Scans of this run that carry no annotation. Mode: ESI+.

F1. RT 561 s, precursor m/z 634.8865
226.9501 100
158.9634 23
227.9502 20
311.2916 18
632.4930 18
186.0772 16
362.9286 16
122.0962 15
517.4193 15
111.0822 14
111.0381 13
318.2369 13
158.9830 13
184.0668 13
229.0807 12
47.9473 11
295.2056 11
139.0463 11
223.0936 11
476.3032 11
558.2382 10
633.1434 10

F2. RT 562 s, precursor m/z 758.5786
184.0738 100
385.2714 38
365.3038 32
226.9510 18
378.2722 18
275.2754 12
700.4336 11
366.3096 11
368.3278 10
624.5057 10
623.5036 10
621.5398 9
164.0102 9
142.9525 9
247.8338 9
367.3266 9
294.3061 8
343.2121 8
249.1067 8
536.8766 8
216.9454 8
352.8929 8

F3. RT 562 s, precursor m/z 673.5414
534.4891 100
535.4855 27
516.4779 26
535.5429 23
536.5084 19
517.5101 16
268.9596 13
289.2420 13
354.8197 13
624.8132 13
311.2535 12
226.2447 12
262.2512 12
451.9286 12
246.2239 12
526.1012 12
169.9522 11
264.2651 11
226.9561 11
328.3250 11
436.3987 11
301.2680 11

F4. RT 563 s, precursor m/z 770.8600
184.0727 100
226.9498 28
362.9310 15
768.5774 14
185.0723 14
227.9533 14
430.9084 12
710.5276 12
275.3283 9
184.1155 9
294.9311 9
583.0720 8
712.4870 8
311.1207 8
365.8859 8
167.8172 7
360.9341 7
430.9604 7
631.5381 7
200.0758 7
265.2637 7
196.0758 7

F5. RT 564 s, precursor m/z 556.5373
311.2948 100
283.2625 51
312.2987 23
284.2658 19
556.5336 17
554.5456 9
313.2986 8
554.8671 7
249.8766 6
298.9185 6
257.2591 6
435.2033 6
311.6754 5
106.0877 5
109.1018 5
435.8924 5
283.2157 5
310.0903 5
388.3634 5
221.1196 5
485.1781 5
248.9406 5

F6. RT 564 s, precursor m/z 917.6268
527.3022 100
637.3000 74
582.2420 66
415.1741 62
693.3573 61
471.2370 55
528.3121 51
581.2346 50
472.2406 37
620.2943 36
915.6769 33
619.2806 28
731.4061 28
675.3499 25
259.1723 23
412.3260 22
638.2989 21
362.9230 19
416.1742 19
503.2531 19
749.4133 18
619.3470 18

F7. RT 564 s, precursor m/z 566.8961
226.9496 100
158.9630 26
290.2207 17
563.5353 15
159.9627 15
285.3385 15
371.1628 15
252.1297 14
338.3285 14
133.0616 13
257.2614 13
275.1734 13
162.0473 13
564.5630 13
143.0835 12
259.1544 12
284.2918 12
217.1537 12
255.2320 12
284.1470 12
339.3507 12
159.9854 11

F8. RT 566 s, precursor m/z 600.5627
283.2612 100
600.5612 87
311.2946 72
256.2677 24
311.2574 23
362.9432 22
264.1407 21
290.2746 21
363.9214 21
225.0795 20
158.9579 19
221.1460 19
226.9490 19
598.6098 19
242.2401 19
344.2630 19
508.5269 19
597.6175 19
303.2078 18
312.2988 18
426.2045 18
326.2057 18

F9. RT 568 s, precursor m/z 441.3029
315.1700 100
125.0010 51
425.2441 46
409.3222 44
247.2048 41
171.0067 36
439.5061 35
313.0847 26
242.1152 22
417.9544 17

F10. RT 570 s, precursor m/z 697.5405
558.5266 100
226.9511 78
639.4518 62
541.4743 60
542.4959 60
558.4811 52
540.4836 43
178.0257 40
140.0484 40
325.2759 40
559.4973 40
378.2848 34
561.5236 33
694.5944 33
695.5925 33
168.0773 31
337.2793 31
540.5338 31
105.0698 30
543.4963 30
695.4944 29
234.1140 29

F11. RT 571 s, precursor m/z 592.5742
336.3261 100
592.5679 94
589.8950 46
283.2625 43
561.6735 38
258.8338 35
354.3513 35
177.0620 33
531.1448 32
318.8544 31
337.3188 31
104.1036 29
158.9628 29
235.1347 28
527.2419 28
590.5603 28
220.9389 27
284.2592 27
389.1627 27
211.0564 26
312.3178 26
173.0725 25

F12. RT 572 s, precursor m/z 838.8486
430.9150 100
184.0717 73
226.9497 51
498.9054 46
362.9241 44
820.5459 29
772.4821 26
681.3204 23
158.9679 23
556.5051 22
774.5323 21
245.0018 20
139.0180 18
294.9402 18
445.2639 18
382.3072 18
566.8564 18
146.1086 17
185.0773 17
227.9530 17
834.5996 17
161.0106 17

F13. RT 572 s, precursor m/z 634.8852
226.9509 100
158.9637 44
227.9477 29
362.9217 26
256.3182 14
598.9203 13
633.3527 13
109.0642 12
311.2973 12
225.2403 11
364.9294 11
336.9250 10
296.9334 10
477.2840 10
226.8281 10
174.9194 9
430.9301 9
123.1179 9
166.2079 9
631.4948 9
632.2919 9
90.9795 9

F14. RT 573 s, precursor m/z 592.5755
592.5685 100
283.2607 95
336.3244 80
337.3362 47
284.2632 22
320.8675 22
589.9037 22
226.9549 21
355.3326 21
239.1806 19
69.9957 19
268.2355 19
521.3620 19
311.2881 19
589.4825 18
457.4456 18
167.0705 17
354.3210 17
525.2932 17
590.4760 17
463.3050 16
523.3030 16

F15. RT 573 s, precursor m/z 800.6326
184.0730 100
800.6276 81
367.3199 49
208.0011 44
294.9421 36
362.9219 31
365.3528 27
128.9565 25
368.3300 25
695.4564 23
162.0292 22
380.2368 22
289.2868 21
614.5583 20
743.4608 20
286.2456 19
406.2811 19
198.0829 19
385.1862 19
578.5172 19
185.0771 18
373.2109 18

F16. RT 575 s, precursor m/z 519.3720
407.2424 100
517.4421 56
253.0993 40
277.1391 36
220.1470 34
295.1161 32
388.2367 31
517.3915 30
239.0882 30
355.2799 30
397.8063 30
485.3606 30
517.3245 30
376.1636 28
421.8744 28
60.9906 28
177.0909 28
319.0457 27
459.4383 27
361.7536 25
277.0994 25
265.7394 24

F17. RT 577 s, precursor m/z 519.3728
407.2421 100
408.2363 48
118.9779 26
334.2436 25
407.2903 25
409.2526 24
409.9056 23
516.4468 22
277.1060 21
517.4912 21
247.2015 20
213.8801 19
333.9527 19
396.9663 19
488.8511 19
517.2062 19
517.3392 18
258.2773 18
292.1582 18
499.3467 18
193.0819 17
181.0809 17

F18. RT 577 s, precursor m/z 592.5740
283.2597 100
336.3253 100
337.3295 34
590.5279 31
335.1896 23
341.2984 21
283.1148 21
561.8809 21
461.3509 20
301.3506 19
284.2664 19
354.3364 19
337.3744 18
255.9778 18
575.2882 18
590.5735 18
293.3016 17
338.3335 17
517.4324 17
420.8955 17
589.4742 17
178.0293 17

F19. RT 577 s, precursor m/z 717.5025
662.4490 100
184.0683 54
181.9924 52
226.9516 36
564.4768 34
647.5606 33
595.4631 31
599.5538 28
658.4543 28
388.2059 24
416.8854 24
291.2749 24
582.4855 23
187.1503 22
534.8641 22
575.2548 22
575.5190 22
601.5430 22
714.5006 22
119.0842 22
312.0437 22
364.3174 22

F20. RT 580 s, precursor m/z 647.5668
647.5580 100
398.8721 48
226.9501 43
340.3515 43
473.3257 36
242.9167 30
75.0940 29
115.0900 27
158.9629 27
140.0660 25
336.2577 24
632.8130 24
627.5704 24
308.8968 23
368.3895 22
249.1883 22
378.9082 22
304.9697 21
645.5173 21
205.1005 21
227.9531 21
393.9684 21

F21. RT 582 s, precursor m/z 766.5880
226.9475 100
184.0734 81
389.3036 80
378.2770 56
430.9138 56
362.9236 47
405.2915 45
625.5448 31
218.9120 22
597.5962 22
173.0826 22
280.2500 22
389.3580 22
295.3140 21
157.1247 21
358.3114 21
379.2827 21
371.2418 20
710.5320 20
240.1440 20
119.0818 19
233.2227 19

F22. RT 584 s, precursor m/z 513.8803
226.9457 100
243.9414 78
242.9312 74
305.0107 55
360.2797 46
310.9691 45
379.9147 44
511.3643 43
123.0538 40
443.2887 40
493.4258 40
462.5557 39
301.2052 36
308.8821 36
511.2924 36
426.9348 35
311.3023 35
475.3780 35
158.9601 34
309.1304 34
175.9388 31
257.2774 31

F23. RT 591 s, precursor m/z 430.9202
158.9641 100
309.3277 25
226.9568 23
311.2871 23
179.1010 22
429.3220 21
154.9194 17
165.0899 16
205.1153 16
178.0910 15
132.0836 12
90.9760 10
159.0863 6
429.2619 4
428.2817 4
160.9683 3

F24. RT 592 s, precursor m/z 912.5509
776.5648 100
778.5698 31
777.5665 30
298.3209 25
774.5430 24
772.7533 22
469.3519 19
647.5715 19
800.7187 19
845.5959 18
226.9478 18
362.9338 18
585.9247 18
184.0727 17
776.3735 17
824.6171 17
419.2170 16
231.2054 16
283.0153 16
430.9201 16
517.2396 16
714.5233 15

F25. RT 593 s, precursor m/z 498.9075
158.9628 100
226.9503 31
209.1083 16
162.9476 15
160.9733 14
172.1141 14
90.9803 13
252.8759 13
212.2347 12
457.2219 12
486.0729 12
161.1601 12
227.9657 11
361.1993 10
230.9195 10
350.2868 9
497.2127 9
298.9051 9
295.0184 9
481.2700 8
250.8778 8
497.3546 8

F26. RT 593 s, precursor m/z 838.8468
430.9121 100
362.9272 79
226.9503 73
294.9356 41
498.9022 34
432.9248 28
431.9153 27
184.0725 25
632.2144 24
175.1332 20
405.2971 20
197.8179 18
337.0066 18
566.9120 18
364.9323 17
775.5423 17
158.9633 16
191.0620 16
207.9881 16
352.8862 15
461.1516 15
591.5710 15

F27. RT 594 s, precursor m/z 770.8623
226.9501 100
184.0719 94
362.9241 59
405.3011 38
430.9130 33
331.2693 27
364.2575 25
389.3047 25
294.9358 23
164.0130 20
627.5369 19
416.2289 19
579.4092 18
626.2668 18
289.2140 17
294.9669 17
157.0407 17
500.8647 17
116.1039 16
161.1272 16
438.3128 15
566.9052 15

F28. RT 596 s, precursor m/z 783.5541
226.9537 100
647.5547 93
184.0737 84
430.9133 56
158.9625 55
648.5550 54
439.2878 48
243.9356 35
583.9228 35
641.8973 35
90.9789 34
650.5686 34
745.5245 34
145.1248 32
168.0880 32
172.1191 32
781.6667 32
135.1180 31
530.3118 31
164.0122 30
177.1656 30
230.0181 30

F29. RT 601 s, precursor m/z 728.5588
339.2881 100
728.5507 91
284.2896 63
725.5145 47
369.3216 45
682.4791 44
354.1831 40
374.3920 40
480.2092 40
135.1179 39
590.5460 39
227.9562 38
323.6852 37
336.1410 37
591.5702 36
269.8476 35
297.0930 34
115.0815 34
158.9623 34
245.1452 34
377.2492 34
226.9496 32

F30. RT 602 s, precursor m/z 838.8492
430.9147 100
362.9284 85
498.8970 34
184.0736 33
226.9509 30
294.9395 20
431.9217 18
323.1417 18
363.9280 16
527.4482 14
158.9637 13
835.5355 13
145.9911 12
463.4559 12
248.0595 12
312.2972 12
818.5577 12
704.4879 12
521.8538 12
430.9624 11
835.6512 11
451.2907 11

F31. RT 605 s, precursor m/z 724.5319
685.4373 100
164.0082 92
284.2939 86
682.4778 71
686.4449 69
226.9506 67
722.6545 66
502.8862 61
679.4455 53
366.3040 50
388.9468 48
566.5106 47
319.9918 45
371.1659 45
184.0747 44
721.5151 44
383.1436 43
419.2928 43
681.4952 42
683.2267 41
695.6141 41
337.0273 40

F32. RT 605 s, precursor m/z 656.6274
226.9527 100
654.4283 93
298.9625 79
587.4901 76
588.4287 76
284.2906 70
622.8701 70
325.1823 66
650.7346 66
518.4921 64
591.5430 63
654.6116 63
297.2421 62
453.2821 62
342.2874 59
356.3369 59
456.2767 59
519.5019 59
653.5038 58
90.9757 57
151.1471 57
594.5716 55

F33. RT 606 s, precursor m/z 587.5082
284.2967 100
312.3230 63
585.5722 55
300.2846 50
226.9588 46
499.4754 46
585.4882 43
251.1353 41
277.1493 41
584.5621 38
268.9430 37
256.2674 34
520.8764 34
123.0363 34
107.0443 33
525.4984 33
257.2681 30
571.4959 30
388.7703 29
244.9239 28
585.9611 28
177.9523 27

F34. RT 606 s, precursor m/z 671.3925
668.6469 100
669.6505 67
340.3570 55
226.9535 50
600.6406 47
518.5045 46
360.6580 44
366.9021 42
330.2738 36
518.4774 36
158.9617 34
229.0986 34
350.2077 34
348.1895 34
485.3878 34
669.4219 33
253.0682 32
254.0753 32
356.3498 32
668.7582 32
104.1057 31
249.0940 31

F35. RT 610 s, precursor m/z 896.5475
828.5441 100
226.9505 48
750.8541 44
215.1330 42
896.5370 39
624.8472 35
829.5514 34
648.4798 33
699.1238 33
648.5558 33
634.8766 32
883.5057 30
828.6413 29
893.7720 29
829.8383 28
832.5736 28
676.8741 27
760.8663 27
304.1855 27
834.5547 27
387.2899 26
624.0233 26

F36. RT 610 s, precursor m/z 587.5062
585.5139 100
312.3361 80
585.5540 76
521.4058 75
226.9498 60
212.0953 59
146.9804 57
127.1159 55
284.2953 53
298.2894 52
255.1610 50
311.2962 49
291.1294 48
333.2375 47
583.8936 47
283.2825 45
294.9359 44
331.1856 44
419.3750 44
250.9435 43
120.9867 42
486.4098 42

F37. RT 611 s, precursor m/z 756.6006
365.3062 100
352.8950 46
294.9355 35
539.8020 28
133.9873 28
753.5878 27
184.0729 26
367.3190 26
164.0088 25
685.4175 25
236.1025 24
226.9571 24
480.2480 24
193.1179 23
216.9335 23
309.3057 23
753.3895 23
95.0866 23
204.0365 22
247.2453 22
365.2656 22
366.8982 22

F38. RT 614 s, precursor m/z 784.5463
647.5571 100
648.5595 73
158.9642 43
782.4888 28
184.0695 25
185.0804 20
728.3752 20
362.9278 20
649.5531 20
781.5911 18
784.5377 18
470.4836 18
647.4355 17
321.1821 17
393.3141 17
447.9082 17
624.8292 17
444.9587 16
650.5636 16
164.0054 16
739.6913 16
781.7079 16

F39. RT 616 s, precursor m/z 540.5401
311.2937 100
256.2637 82
540.5344 65
284.2899 33
243.9360 28
132.9904 24
312.2943 24
283.2618 24
226.9488 21
257.2654 20
538.3261 19
337.1126 18
455.9811 17
498.3933 17
525.2088 17
538.4293 17
275.2695 16
228.9940 15
157.0907 15
200.9540 15
270.9832 14
285.2919 14

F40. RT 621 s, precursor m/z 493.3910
381.2612 100
269.1305 45
290.9120 27
286.9430 25
362.2274 25
162.9447 24
158.9579 23
341.3170 23
165.0894 23
329.1616 22
381.3277 22
248.9372 21
270.9563 21
382.2618 21
490.3477 21
491.2555 20
280.9072 19
393.2385 19
357.1488 18
181.1239 17
263.1202 17
491.3128 17

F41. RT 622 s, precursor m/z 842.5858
842.5764 100
226.9506 50
430.9173 43
362.9285 38
431.9161 31
498.9039 27
294.9366 26
158.9617 18
365.2821 14
430.9754 12
426.2919 11
227.8007 11
189.0933 10
566.8903 10
786.5319 10
832.7821 10
609.8710 10
840.5579 10
238.0234 9
402.3715 9
499.9087 9
501.3060 9

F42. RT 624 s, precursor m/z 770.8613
226.9495 100
362.9249 88
430.9139 61
158.9632 43
294.9409 19
767.5894 17
226.9886 16
184.0740 15
498.9136 13
628.5300 11
465.2231 10
431.9294 9
294.3189 9
227.9554 9
441.2377 9
154.1557 9
492.2631 9
447.3291 8
463.2775 8
699.6627 8
251.1366 8
390.2993 8

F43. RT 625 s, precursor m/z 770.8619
226.9503 100
362.9281 65
430.9134 52
184.0716 16
389.3067 12
294.9374 10
702.5035 10
308.1288 10
94.9065 10
123.0852 10
224.1022 10
494.3117 9
243.9388 8
430.9587 8
158.9607 8
377.2653 8
443.3701 8
156.1770 8
191.8132 8
158.8705 8
507.2951 8
146.9782 7

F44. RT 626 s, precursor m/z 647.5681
647.5591 100
226.9505 89
583.4844 51
582.4816 36
644.4804 33
644.5612 29
263.1304 26
147.9297 23
350.2978 20
376.2461 20
205.0838 19
266.2011 19
612.8014 19
293.1014 19
612.9196 19
365.1981 19
302.2982 18
158.9582 18
354.8016 17
379.2769 17
503.4007 17
409.2224 17

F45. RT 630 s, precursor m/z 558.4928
311.2951 100
226.9510 64
158.9653 43
256.2607 40
197.0773 37
261.1115 33
265.2805 30
207.0626 28
331.1284 27
500.4734 26
556.8888 26
193.0826 26
216.9987 26
337.1783 25
366.9045 25
445.4417 25
556.4686 25
175.0411 24
312.2942 24
555.4750 24
313.1665 23
475.4236 23

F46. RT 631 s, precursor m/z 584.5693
311.2932 100
283.2614 51
312.2991 35
582.5703 24
284.2610 22
226.9517 15
298.3045 12
524.3656 9
158.9633 9
360.3077 8
200.0987 8
207.1370 8
243.9303 8
415.2152 8
174.9323 8
339.3217 8
215.2647 8
312.1676 8
489.2968 8
530.5185 8
246.1121 7
247.1710 7

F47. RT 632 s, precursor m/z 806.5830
184.0724 100
804.5887 41
226.9506 38
362.9311 36
741.4755 33
670.4993 21
431.9319 20
735.5535 19
246.2274 19
702.8951 18
77.0614 17
185.0817 17
117.9413 16
265.1378 16
293.1661 16
512.3248 16
745.4473 16
803.5781 16
124.9949 15
505.3482 15
498.9880 15
484.9463 15

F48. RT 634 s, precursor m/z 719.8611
226.9486 100
243.9415 44
81.8872 30
157.9192 30
717.5487 29
378.2315 25
294.9531 24
297.1090 24
518.8459 24
580.8030 24
648.5641 23
564.5159 23
653.4940 23
717.5919 23
158.9643 22
167.0838 22
438.2585 22
139.1426 22
622.9162 22
137.0531 21
185.0749 21
149.1247 21

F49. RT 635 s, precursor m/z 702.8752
226.9495 100
362.9223 20
158.9641 11
699.5599 10
294.9401 10
325.2701 9
156.0400 7
700.5356 6
431.9187 6
235.1318 5
423.3514 5
452.0893 5
163.8116 5
487.4057 5
632.4390 5
228.9536 4
430.9726 4
167.8068 4
546.5284 4
227.9438 4
475.2923 4
551.5383 4

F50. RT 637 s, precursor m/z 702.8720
226.9517 100
700.5444 25
158.9642 20
549.5557 17
325.2775 16
362.9259 14
700.5984 14
120.9693 10
548.5451 10
699.5241 10
303.1978 10
140.0497 9
313.2506 9
209.0390 9
294.9408 9
109.1039 9
169.0461 9
245.2234 9
247.1332 9
530.5599 9
434.8840 8
405.3571 8

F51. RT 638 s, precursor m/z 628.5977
628.5892 100
625.6329 81
311.2885 58
626.6169 42
312.2911 34
183.0592 30
360.2018 30
292.3220 28
331.1932 28
284.2668 26
362.9362 26
243.9419 25
571.4413 25
346.2444 25
341.3661 24
342.3693 24
607.3530 24
625.4755 24
381.1306 23
266.1718 22
476.2865 22
536.1633 22

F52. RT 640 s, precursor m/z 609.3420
200.9500 100
607.3865 93
226.9524 89
312.3253 82
283.2593 79
237.0326 60
270.8777 58
283.2349 57
404.9077 55
539.2202 53
293.0770 51
243.2554 50
268.9694 50
410.3288 49
606.5436 49
123.0386 48
132.9902 47
240.1601 47
289.1811 47
442.8919 47
557.8199 47
174.9538 46

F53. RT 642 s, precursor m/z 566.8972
226.9501 100
284.2934 46
158.9628 33
311.2930 30
312.3245 21
283.2607 11
227.9565 5
294.9317 5
477.2881 5
147.9340 5
183.0102 5
277.7719 5
263.8817 4
126.1643 4
174.9061 4
313.3273 4
286.3128 4
308.1137 4
140.0516 4
285.2973 4
451.8727 4
240.2676 4

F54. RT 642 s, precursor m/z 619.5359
311.2904 100
336.3219 76
284.2534 38
135.0066 33
226.9448 29
333.1604 29
544.2188 29
551.8035 29
140.9545 29
216.9216 29
298.9123 29
140.1104 28
617.4311 28
187.9100 27
226.9658 27
449.6516 27
496.2132 27
296.3646 26
603.9149 26
351.2277 25
227.9377 25
262.2461 25

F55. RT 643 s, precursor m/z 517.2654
515.4451 100
128.9565 68
371.3955 65
277.1392 57
488.6966 57
153.1685 56
176.9348 56
226.9513 55
65.9056 54
116.0499 54
381.2962 52
448.3456 50
178.9884 46
415.2135 46
470.1022 46
488.2153 46
175.9546 45
238.1420 45
385.1665 45
490.2675 44
515.2443 44
417.2221 43

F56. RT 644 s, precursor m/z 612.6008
283.2640 100
284.2930 62
610.5759 41
595.5811 31
424.8663 29
291.9336 29
454.1632 29
297.1322 28
339.1813 28
290.2538 26
403.2360 26
401.2335 25
226.9419 24
310.3137 24
311.2899 24
216.9217 24
255.2303 24
312.3422 23
609.3375 23
256.2641 22
100.9479 22
315.0935 22

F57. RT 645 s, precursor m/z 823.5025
226.9497 100
158.9643 81
645.4819 34
184.0752 32
769.4840 31
820.6031 28
820.6352 28
362.9247 27
227.9564 19
259.1192 19
420.8860 18
570.8559 18
733.5370 18
418.9559 18
621.4327 18
634.8970 18
668.6050 17
821.6091 17
155.1595 17
516.2441 16
624.8437 16
157.1777 16

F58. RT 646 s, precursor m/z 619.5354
619.5272 100
311.2977 20
336.3248 15
294.2435 8
530.4775 5
312.3047 5
616.5325 5
337.3323 5
617.5433 5
416.9681 5
311.2442 4
567.3367 4
240.9227 4
375.3596 4
367.1624 4
111.1139 4
405.3693 4
505.2861 4
192.9058 4
363.2208 4
298.9162 4
354.3375 4

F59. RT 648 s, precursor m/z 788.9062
788.9014 100
226.9473 62
362.9239 52
786.5709 43
786.5800 42
386.9469 40
242.9415 38
185.0839 35
446.8749 35
787.2246 35
277.1408 33
534.2827 33
130.1571 33
266.9616 33
532.3627 33
689.5719 32
760.8963 32
405.3137 31
311.9327 30
669.1984 30
653.5212 30
117.0920 29

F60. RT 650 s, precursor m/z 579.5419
311.2988 100
579.5435 46
158.9583 43
226.9519 42
242.9262 36
283.2605 36
298.3130 36
326.3466 28
267.2668 25
297.2738 25
293.1459 23
270.2764 22
231.2448 22
247.1679 22
335.1798 21
294.0592 21
341.1379 20
400.0249 20
109.0999 20
325.3126 20
577.3882 20
290.8755 19

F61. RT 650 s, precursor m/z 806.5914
184.0745 100
226.9513 62
803.6313 41
739.5350 31
735.5217 30
164.0004 29
747.5401 29
466.4373 29
697.6324 28
387.2868 28
804.6072 27
604.2842 27
109.1020 26
123.1162 26
179.1037 26
459.3851 25
482.1869 25
118.0494 25
104.1060 24
804.7874 24
158.9634 23
802.6447 23

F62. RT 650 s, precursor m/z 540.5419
256.2657 100
311.2908 71
226.9519 67
540.5387 59
283.2798 51
432.9497 49
200.9493 45
136.0051 44
268.9668 44
133.9831 43
252.2722 43
284.2963 42
408.2375 42
457.3581 42
158.9650 41
123.0411 36
207.9623 36
192.0228 35
537.3251 35
285.2986 34
521.1734 33
332.3673 29

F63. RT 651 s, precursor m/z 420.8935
419.3077 100
419.2742 92
418.3794 34
146.9801 31
360.2234 30
291.1594 29
307.3010 25
286.9494 23
350.2297 23
401.3053 23
191.0751 22
158.9603 21
331.2900 21
404.2112 21
293.1414 20
419.1381 20
148.9349 19
264.1986 19
321.1419 18
267.1194 17
309.1692 16
333.2914 16

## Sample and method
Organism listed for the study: Bryozoan and Tunicates
Mass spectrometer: maXis
Study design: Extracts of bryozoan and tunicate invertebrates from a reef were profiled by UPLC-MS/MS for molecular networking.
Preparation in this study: Invertebrate extracts analysed by UPLC-MS/MS on a maXis instrument.
Method: UPLC-MS/MS, maXis
Material: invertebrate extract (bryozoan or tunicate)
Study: Moorea Reef Invertebrate Interactions UPLC MS/MS
